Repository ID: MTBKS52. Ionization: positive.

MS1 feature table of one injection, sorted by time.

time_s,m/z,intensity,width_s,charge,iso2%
375,111.985,2.7e1,6,-,-
375,159.968,1.4e1,6,-,-
376,112.020,2.7e1,7,-,-
376,493.100,1.5e1,4,-,-
377,509.118,6.9e1,3,-,-
377,331.071,6.4e1,3,-,-
377,479.102,2.0e1,4,-,-
377,332.067,1.5e1,3,-,-
379,431.111,8.5e1,3,-,-
379,161.132,8.1e1,3,-,-
379,197.151,7.6e1,3,-,-
379,806.276,7.3e1,3,-,-
379,433.118,4.1e1,4,-,-
379,401.149,3.6e1,4,-,-
379,215.162,3.6e1,5,-,-
380,643.328,4.5e1,3,-,-
380,683.315,4.4e1,2,-,-
380,283.229,3.1e1,4,-,-
382,478.114,3.8e1,4,-,-
383,171.993,1.5e1,5,-,-
384,809.140,2.8e1,5,-,-
384,759.162,1.9e1,3,-,-
384,806.141,8.7e1,3,2,-
384,1539.337,8.6e1,2,-,-
384,810.214,8.2e1,3,-,-
384,817.136,7.2e1,3,-,-
384,824.240,6.7e1,3,-,-
384,281.220,6.5e1,4,-,-
384,832.082,6.2e1,4,-,-
384,879.097,3.4e1,3,-,-
384,766.185,2.7e1,2,-,-
384,154.991,2.5e1,11,-,-
384,299.230,2.4e1,4,-,-
384,521.231,2.4e1,3,-,-
384,744.169,2.2e1,4,-,-
385,177.054,5.3e1,4,-,-
385,849.174,2.2e1,6,-,-
386,112.020,2.4e1,10,-,-
386,284.063,1.4e1,4,-,-
387,195.138,2.7e1,4,-,-
388,925.210,1.6e1,3,-,-
389,166.087,4.2e1,3,-,-
389,110.020,2.3e1,5,-,-
389,405.101,3.9e1,3,-,-
389,269.128,1.4e1,5,-,-
390,893.736,2.4e1,4,-,-
391,870.069,1.6e1,4,-,-
392,128.956,7.2e1,50,-,-
392,158.002,2.9e1,4,-,-
392,115.967,2.2e1,6,-,-
392,779.179,3.0e1,3,-,-
392,100.514,1.9e1,9,-,-
392,846.409,1.8e1,4,-,-
392,509.109,1.7e1,4,-,-
393,130.010,1.9e1,5,-,-
397,801.239,5.8e1,4,-,-
397,535.255,1.9e1,3,-,-
397,271.200,5.7e1,3,-,-
397,297.213,1.7e1,4,-,-
399,112.023,2.4e1,5,-,-
400,110.023,2.3e1,21,-,-
401,186.956,4.7e1,26,-,-
403,141.962,5.0e1,11,-,-
403,110.024,2.9e1,4,-,-
403,111.992,2.3e1,4,-,-
404,557.125,3.8e1,3,-,-
404,154.991,2.3e1,8,-,-
404,169.977,2.0e1,9,-,-
405,838.208,3.5e1,4,-,-
405,154.997,1.7e1,5,-,-
405,130.013,1.8e1,10,-,-
406,821.184,2.7e1,5,-,-
407,158.002,3.4e1,9,-,-
407,156.972,1.5e1,6,-,-
408,186.959,4.7e1,4,-,-
409,111.986,1.9e1,4,-,-
409,925.190,1.8e1,3,-,-
409,182.976,2.1e1,7,-,-
410,158.004,3.4e1,20,-,-
410,130.010,1.8e1,15,-,-
413,186.957,4.8e1,12,-,-
413,111.990,2.9e1,6,-,-
414,141.965,5.5e1,7,-,-
415,102.021,1.6e1,9,-,-
416,141.962,6.0e1,6,-,-
417,285.160,4.2e1,3,-,-
417,112.020,3.7e1,34,-,-
418,171.994,1.9e1,5,-,-
418,169.981,2.1e1,11,-,-
418,848.172,1.4e1,4,-,-
419,652.189,2.7e1,4,-,-
419,111.986,2.4e1,6,-,-
419,110.023,2.2e1,19,-,-
419,291.193,1.4e1,5,-,-
420,563.252,2.9e1,5,-,-
420,631.115,3.1e1,4,-,-
423,169.978,2.4e1,5,-,-
423,115.972,1.8e1,6,-,-
424,186.956,5.3e1,3,-,-
424,141.964,5.2e1,6,-,-
424,330.063,3.4e1,4,-,-
425,714.011,8.1e1,3,1,-
425,100.513,1.6e1,14,-,-
426,128.955,6.6e1,7,-,-
426,102.016,1.8e1,4,-,-
427,549.103,5.0e1,3,-,-
427,111.990,2.3e1,7,-,-
427,171.992,2.2e1,4,-,-
428,301.060,5.6e1,3,-,-
428,909.214,1.8e1,4,-,-
429,213.145,9.2e1,4,-,-
429,709.328,8.7e1,2,-,-
429,159.117,7.2e1,4,1,-
429,1092.417,7.1e1,2,-,-
429,239.173,5.2e1,3,-,-
429,133.105,4.6e1,5,-,-
429,135.119,4.0e1,3,-,-
429,121.107,2.3e1,4,-,-
429,1063.459,1.9e1,3,-,-
430,346.245,8.8e1,3,-,-
430,311.213,8.4e1,2,-,-
430,692.309,6.1e1,4,-,-
430,277.203,5.9e1,3,-,-
430,360.258,5.5e1,5,-,-
430,1094.423,4.2e1,2,-,-
430,387.133,4.1e1,3,-,-
430,265.209,3.2e1,4,-,-
430,382.129,2.7e1,4,-,-
430,707.315,2.4e1,3,-,-
430,595.249,2.3e1,3,-,-
430,163.043,1.9e1,5,-,-
430,374.275,3.0e1,3,-,-
430,362.124,2.2e1,2,-,-
432,182.972,2.2e1,6,-,-
433,297.211,8.0e1,3,-,-
433,130.971,7.0e1,24,-,-
433,141.961,4.5e1,4,-,-
434,661.233,4.2e1,4,-,-
434,111.023,7.2e1,89,-,-
434,111.988,3.2e1,9,-,-
435,186.955,4.6e1,13,-,-
435,616.242,2.2e1,3,-,-
435,159.964,1.5e1,3,-,-
436,659.102,5.3e1,4,-,-
437,184.983,1.4e1,4,-,-
438,110.024,2.5e1,14,-,-
438,549.100,2.5e1,4,-,-
438,158.004,3.5e1,21,-,-
439,113.970,7.1e1,5,-,-
440,112.022,3.0e1,5,-,-
440,159.966,2.4e1,5,-,-
440,115.968,1.5e1,5,-,-
442,169.977,2.3e1,14,-,-
442,139.990,1.8e1,13,-,-
443,102.016,1.7e1,5,-,-
444,112.019,3.9e1,6,-,-
444,396.211,6.3e1,3,-,-
444,401.163,4.8e1,2,-,-
444,432.083,3.3e1,4,-,-
444,115.972,2.1e1,7,-,-
444,111.989,2.1e1,4,-,-
445,130.012,1.9e1,14,-,-
445,171.997,1.5e1,8,-,-
447,154.987,2.8e1,6,-,-
447,186.956,5.1e1,12,-,-
448,112.964,1.6e1,6,-,-
448,821.143,1.7e1,3,-,-
449,111.990,2.5e1,6,-,-
449,599.149,1.7e1,4,-,-
449,141.964,5.2e1,22,-,-
449,112.022,4.0e1,11,-,-
450,186.960,5.1e1,10,-,-
450,110.022,2.6e1,7,-,-
451,251.116,2.7e1,3,-,-
451,323.067,7.4e1,4,-,-
451,238.062,5.6e1,3,-,-
451,211.132,4.1e1,4,-,-
451,193.120,1.7e1,3,-,-
452,283.054,6.6e1,3,-,-
452,285.052,4.1e1,3,-,-
452,294.120,3.4e1,3,-,-
452,114.974,1.6e1,4,-,-
452,121.102,1.6e1,3,-,-
452,238.059,4.5e1,5,-,-
452,287.052,1.8e1,4,-,-
453,154.991,2.5e1,6,-,-
453,158.002,2.9e1,3,-,-
453,111.984,2.2e1,5,-,-
454,525.105,2.2e1,4,-,-
454,843.179,2.2e1,3,-,-
455,885.163,2.1e1,4,-,-
455,331.072,1.7e1,5,-,-
455,684.419,9.0e1,3,-,-
455,625.426,8.5e1,4,1,-
455,426.149,8.5e1,4,-,-
455,1097.457,8.1e1,3,-,-
455,362.276,5.9e1,5,-,-
455,167.146,5.6e1,3,-,-
455,313.230,3.7e1,4,-,-
455,727.338,2.5e1,3,-,-
455,163.114,1.6e1,3,-,-
455,131.088,1.5e1,3,-,-
456,607.418,8.3e1,4,-,-
456,369.187,8.1e1,4,-,-
456,1098.474,8.0e1,2,-,-
456,710.360,7.5e1,4,1,-
456,133.104,6.9e1,4,-,-
456,426.154,6.5e1,4,-,-
456,267.061,6.0e1,3,-,-
456,355.217,4.8e1,4,-,-
456,596.263,4.8e1,3,-,-
456,259.201,4.6e1,2,-,-
456,151.115,4.3e1,4,-,-
456,389.150,4.2e1,4,-,-
456,597.267,3.0e1,2,-,-
456,125.101,2.9e1,4,-,-
456,161.135,2.1e1,4,-,-
456,257.220,6.4e1,3,-,-
456,135.118,5.7e1,4,-,-
456,383.148,2.3e1,3,-,-
456,253.064,1.9e1,5,-,-
456,107.087,1.7e1,5,-,-
456,251.076,1.6e1,5,-,-
460,236.061,1.8e1,5,-,-
461,310.083,7.2e1,4,-,-
461,267.104,5.4e1,5,-,-
461,761.255,5.3e1,4,-,-
461,504.178,3.1e1,3,-,-
461,123.086,3.0e1,3,-,-
461,109.105,2.6e1,3,-,-
462,135.119,8.5e1,4,-,-
462,121.107,6.1e1,4,-,-
462,105.075,6.1e1,4,-,-
462,478.212,5.6e1,3,-,-
462,720.297,4.1e1,3,-,-
462,536.120,3.9e1,4,1,-
462,754.258,2.9e1,3,-,-
462,107.090,2.5e1,4,-,-
462,547.119,2.5e1,3,-,-
462,113.101,2.0e1,4,-,-
462,185.152,1.9e1,4,-,-
462,134.108,1.8e1,2,-,-
462,273.075,6.2e1,5,-,-
462,268.074,5.5e1,2,-,-
462,270.079,4.5e1,2,-,-
462,137.099,2.2e1,5,-,-
462,141.099,2.0e1,4,-,-
463,564.121,1.5e1,4,-,-
465,111.989,2.2e1,6,-,-
465,158.001,3.1e1,7,-,-
465,184.982,1.5e1,5,-,-
465,100.514,1.5e1,15,-,-
466,112.020,4.2e1,3,-,-
466,186.959,4.7e1,7,-,-
467,171.987,1.9e1,6,-,-
467,169.978,1.8e1,7,-,-
469,241.882,1.5e1,3,-,-
469,128.955,6.1e1,25,-,-
469,293.197,2.1e1,4,-,-
469,269.074,1.5e1,5,-,-
470,351.203,1.5e1,4,-,-
470,186.956,3.9e1,2,-,-
470,130.014,2.0e1,6,-,-
471,853.133,1.6e1,3,-,-
471,141.962,5.5e1,7,-,-
472,184.978,1.4e1,6,-,-
472,111.986,2.9e1,7,-,-
473,186.959,4.9e1,5,-,-
474,141.963,5.1e1,13,-,-
474,169.980,1.8e1,5,-,-
475,617.189,3.5e1,4,-,-
475,182.977,1.9e1,7,-,-
475,679.221,5.1e1,4,-,-
475,684.211,3.4e1,4,-,-
475,576.167,2.7e1,3,-,-
475,620.188,2.6e1,4,-,-
476,682.233,6.0e1,4,-,-
476,111.993,2.2e1,4,-,-
476,1225.428,1.5e1,4,-,-
476,1186.587,4.0e1,3,1,-
476,249.056,3.2e1,6,-,-
477,566.268,5.9e1,3,-,-
477,1222.462,5.1e1,3,1,50
477,284.239,3.6e1,4,-,-
477,127.044,1.6e1,5,-,-
477,302.251,7.3e1,5,-,-
477,605.259,6.9e1,4,-,-
477,311.104,2.2e1,3,-,-
478,565.264,6.6e1,3,-,-
478,511.234,4.8e1,4,-,-
478,641.203,3.4e1,3,-,-
478,610.254,1.5e1,3,-,-
478,485.260,7.8e1,4,1,-
479,171.992,1.9e1,7,-,-
479,111.988,2.4e1,11,-,-
479,112.967,2.0e1,12,-,-
482,158.001,3.3e1,5,-,-
482,115.971,2.0e1,13,-,-
482,143.045,1.5e1,3,-,-
484,549.277,8.8e1,3,-,-
484,567.281,2.8e1,4,-,-
485,301.245,7.5e1,3,-,-
485,557.124,2.8e1,2,-,-
485,159.968,1.5e1,8,-,-
485,113.969,7.1e1,35,-,-
485,130.971,6.4e1,28,-,-
485,100.515,1.7e1,11,-,-
486,112.021,4.1e1,24,-,-
488,149.024,3.4e1,3,-,-
489,111.526,1.5e1,10,-,-
490,111.993,2.0e1,3,-,-
491,186.957,5.3e1,16,-,-
492,112.023,3.4e1,7,-,-
492,139.992,1.9e1,13,-,-
492,158.005,3.9e1,21,-,-
493,141.962,5.6e1,23,-,-
494,115.967,1.9e1,6,-,-
494,159.970,1.9e1,4,-,-
495,241.882,1.7e1,8,-,-
497,110.023,2.8e1,56,-,-
497,182.955,1.5e1,6,-,-
497,250.178,1.7e1,6,-,-
498,228.194,6.3e1,8,-,-
500,143.044,1.4e1,5,-,-
500,130.970,6.7e1,62,-,-
502,111.988,2.5e1,10,-,-
502,100.516,1.6e1,13,-,-
502,184.978,1.4e1,4,-,-
503,139.991,2.3e1,8,-,-
504,353.213,2.0e1,4,-,-
505,154.986,3.1e1,5,-,-
506,130.009,1.9e1,5,-,-
507,115.970,2.6e1,10,-,-
507,154.997,2.0e1,6,-,-
507,605.265,1.8e1,4,-,-
507,169.978,2.2e1,4,-,-
507,171.994,1.8e1,6,-,-
508,113.969,7.1e1,30,1,-
509,141.962,5.0e1,4,-,-
510,145.935,1.7e1,4,-,-
512,128.955,6.4e1,21,-,-
512,130.014,2.0e1,9,-,-
512,141.964,4.9e1,5,-,-
512,112.968,2.3e1,3,-,-
513,100.513,1.6e1,13,-,-
513,115.967,1.6e1,6,-,-
513,111.987,2.6e1,8,-,-
513,130.012,2.0e1,6,-,-
514,154.992,2.7e1,4,-,-
515,497.282,2.0e1,7,-,-
516,241.879,1.6e1,4,-,-
517,154.986,2.8e1,4,-,-
518,128.954,5.5e1,4,-,-
518,158.005,3.5e1,20,-,-
518,102.017,1.7e1,7,-,-
520,111.988,2.2e1,6,-,-
521,265.097,3.8e1,4,-,-
521,169.973,1.8e1,5,-,-
526,186.957,5.0e1,27,-,-
526,112.022,4.2e1,14,-,-
526,274.264,3.0e1,5,1,-
526,100.514,2.0e1,24,-,-
527,158.003,2.8e1,4,-,-
527,184.985,1.6e1,9,-,-
527,139.987,2.0e1,9,-,-
528,141.964,5.1e1,12,-,-
528,258.874,1.5e1,4,-,-
529,159.967,1.6e1,3,-,-
529,110.021,3.2e1,5,-,-
529,154.989,2.4e1,9,-,-
529,130.012,1.9e1,10,-,-
531,112.018,4.2e1,6,-,-
531,139.993,2.4e1,8,-,-
532,128.956,5.8e1,68,-,-
532,158.008,2.6e1,5,-,-
532,111.524,2.1e1,4,-,-
532,113.969,6.5e1,99,-,-
533,141.966,5.1e1,3,-,-
534,171.992,1.9e1,9,-,-
534,115.969,1.6e1,15,-,-
534,130.009,1.6e1,5,-,-
535,130.013,1.5e1,6,-,-
536,141.962,4.6e1,9,-,-
537,288.281,5.0e1,5,-,-
537,182.976,2.6e1,4,-,-
537,111.526,1.7e1,17,-,-
538,110.024,2.7e1,9,-,-
538,112.962,1.7e1,13,-,-
539,158.004,3.3e1,15,-,-
540,171.986,1.4e1,4,-,-
541,139.990,2.3e1,12,-,-
541,169.979,1.8e1,4,-,-
541,102.022,1.7e1,8,-,-
542,154.984,2.1e1,4,-,-
543,186.953,4.1e1,5,-,-
544,141.966,5.2e1,8,-,-
544,159.969,1.7e1,11,-,-
544,130.011,2.1e1,3,-,-
546,827.208,3.3e1,3,-,-
546,440.077,2.3e1,4,-,-
